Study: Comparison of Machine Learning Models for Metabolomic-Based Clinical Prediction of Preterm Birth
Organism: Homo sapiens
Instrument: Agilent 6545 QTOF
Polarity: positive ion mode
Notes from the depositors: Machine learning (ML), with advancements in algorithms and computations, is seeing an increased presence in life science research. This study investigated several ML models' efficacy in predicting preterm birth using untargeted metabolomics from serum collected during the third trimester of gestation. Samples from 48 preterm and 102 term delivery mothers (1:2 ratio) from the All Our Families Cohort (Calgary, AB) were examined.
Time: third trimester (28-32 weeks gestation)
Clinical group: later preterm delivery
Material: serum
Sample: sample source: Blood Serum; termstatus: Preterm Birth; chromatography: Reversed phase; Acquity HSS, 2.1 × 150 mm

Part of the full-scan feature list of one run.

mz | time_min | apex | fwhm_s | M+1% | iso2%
233.063 | 3.54 | 1.4e3 | 4 | - | -
213.073 | 3.54 | 1.4e3 | 7 | - | -
115.075 | 3.54 | 1.1e3 | 3 | - | -
602.312 | 3.54 | 1.0e3 | 3 | - | -
212.164 | 3.54 | 9.5e2 | 3 | - | -
102.091 | 3.54 | 9.0e2 | 3 | - | -
259.114 | 3.54 | 8.9e2 | 12 | - | -
168.063 | 3.54 | 8.6e2 | 5 | - | -
177.050 | 3.54 | 7.5e2 | 5 | - | -
189.123 | 3.55 | 8.7e2 | 3 | - | -
315.140 | 3.55 | 7.5e2 | 11 | - | -
253.154 | 3.55 | 7.3e2 | 6 | - | -
199.155 | 3.55 | 6.9e2 | 3 | - | -
506.245 | 3.56 | 4.1e3 | 4 | 24 | -
275.135 | 3.56 | 9.7e2 | 7 | - | -
261.180 | 3.56 | 6.6e2 | 3 | - | -
404.213 | 3.56 | 3.2e3 | 6 | 17 | -
283.164 | 3.56 | 1.1e3 | 4 | - | -
238.106 | 3.56 | 6.4e2 | 11 | - | -
319.162 | 3.57 | 3.3e3 | 8 | 17 | -
337.172 | 3.57 | 1.2e3 | 5 | - | -
261.064 | 3.57 | 1.2e3 | 4 | - | -
153.052 | 3.58 | 3.3e3 | 4 | - | -
105.525 | 3.58 | 3.2e3 | 4 | - | -
305.096 | 3.58 | 2.7e3 | 2 | 16 | -
131.036 | 3.58 | 2.0e3 | 4 | - | -
327.077 | 3.58 | 1.8e3 | 2 | - | -
150.043 | 3.58 | 1.6e3 | 3 | - | -
448.240 | 3.58 | 1.5e3 | 6 | 26 | -
96.520 | 3.58 | 9.1e2 | 4 | - | -
171.062 | 3.58 | 8.8e2 | 4 | - | -
299.078 | 3.58 | 8.6e2 | 2 | - | -
226.015 | 3.58 | 8.1e2 | 3 | - | -
215.022 | 3.58 | 6.4e2 | 3 | - | -
126.091 | 3.58 | 2.0e3 | 3 | - | -
291.138 | 3.58 | 1.6e3 | 5 | - | -
148.112 | 3.58 | 1.2e3 | 3 | - | -
210.043 | 3.58 | 1.1e3 | 4 | - | -
195.149 | 3.58 | 7.7e2 | 4 | - | -
582.297 | 3.58 | 6.9e2 | 3 | - | -
242.107 | 3.58 | 6.3e2 | 8 | - | -
432.209 | 3.59 | 4.0e3 | 5 | 21 | -
151.032 | 3.59 | 2.9e3 | 4 | - | -
113.059 | 3.59 | 2.8e3 | 4 | - | -
545.292 | 3.59 | 2.3e3 | 6 | 28 | -
543.286 | 3.59 | 2.1e3 | 4 | - | -
186.148 | 3.59 | 1.3e3 | 4 | - | -
299.145 | 3.59 | 9.9e2 | 7 | - | -
345.150 | 3.60 | 1.8e3 | 6 | - | -
410.227 | 3.60 | 1.8e3 | 6 | 23 | -
617.313 | 3.60 | 1.4e3 | 6 | 31 | -
103.590 | 3.60 | 1.0e3 | 3 | - | -
245.099 | 3.60 | 4.4e3 | 4 | 10 | -
418.226 | 3.60 | 2.1e3 | 11 | 21 | -
165.138 | 3.60 | 8.5e2 | 4 | - | -
298.125 | 3.60 | 7.5e2 | 4 | - | -
365.176 | 3.61 | 1.0e3 | 6 | - | -
200.127 | 3.61 | 9.3e2 | 3 | - | -
211.057 | 3.61 | 1.0e3 | 4 | - | -
158.117 | 3.61 | 9.6e2 | 4 | - | -
271.164 | 3.61 | 6.8e2 | 3 | - | -
221.078 | 3.62 | 3.8e3 | 7 | - | -
132.102 | 3.62 | 9.4e2 | 4 | - | -
154.084 | 3.62 | 9.2e2 | 3 | - | -
159.065 | 3.62 | 7.9e2 | 4 | - | -
199.094 | 3.62 | 2.9e3 | 4 | 11 | -
182.080 | 3.62 | 1.4e3 | 5 | - | -
239.088 | 3.62 | 1.3e3 | 6 | - | -
263.079 | 3.62 | 1.0e3 | 6 | - | -
208.094 | 3.63 | 2.5e3 | 3 | - | -
168.099 | 3.63 | 1.1e3 | 4 | - | -
194.079 | 3.63 | 7.1e2 | 5 | - | -
515.281 | 3.63 | 6.4e2 | 3 | - | -
259.078 | 3.63 | 6.1e2 | 5 | - | -
318.151 | 3.63 | 1.1e3 | 3 | - | -
189.123 | 3.64 | 1.4e3 | 4 | - | -
304.136 | 3.65 | 1.9e3 | 3 | - | -
244.154 | 3.65 | 6.6e2 | 5 | - | -
142.133 | 3.65 | 1.2e3 | 3 | - | -
467.175 | 3.65 | 1.1e3 | 3 | - | -
556.305 | 3.65 | 7.5e2 | 10 | - | -
437.223 | 3.65 | 6.8e2 | 3 | - | -
413.214 | 3.67 | 1.7e3 | 6 | - | -
198.083 | 3.67 | 1.3e3 | 3 | - | -
133.065 | 3.67 | 7.6e2 | 2 | - | -
185.104 | 3.67 | 6.6e2 | 5 | - | -
122.546 | 3.67 | 6.4e2 | 6 | - | -
198.043 | 3.67 | 4.2e3 | 3 | - | -
117.549 | 3.67 | 2.4e3 | 4 | - | -
96.080 | 3.67 | 1.1e3 | 3 | - | -
171.099 | 3.67 | 8.2e2 | 3 | - | -
124.007 | 3.67 | 6.7e2 | 3 | - | -
125.535 | 3.68 | 8.4e2 | 3 | - | -
153.578 | 3.68 | 7.6e2 | 2 | - | -
311.126 | 3.68 | 6.5e2 | 2 | - | -
102.091 | 3.68 | 3.6e3 | 3 | - | -
76.523 | 3.68 | 7.4e2 | 4 | - | -
158.096 | 3.69 | 1.2e3 | 5 | - | -
155.154 | 3.70 | 1.1e3 | 5 | - | -
255.170 | 3.70 | 2.6e3 | 3 | 17 | -
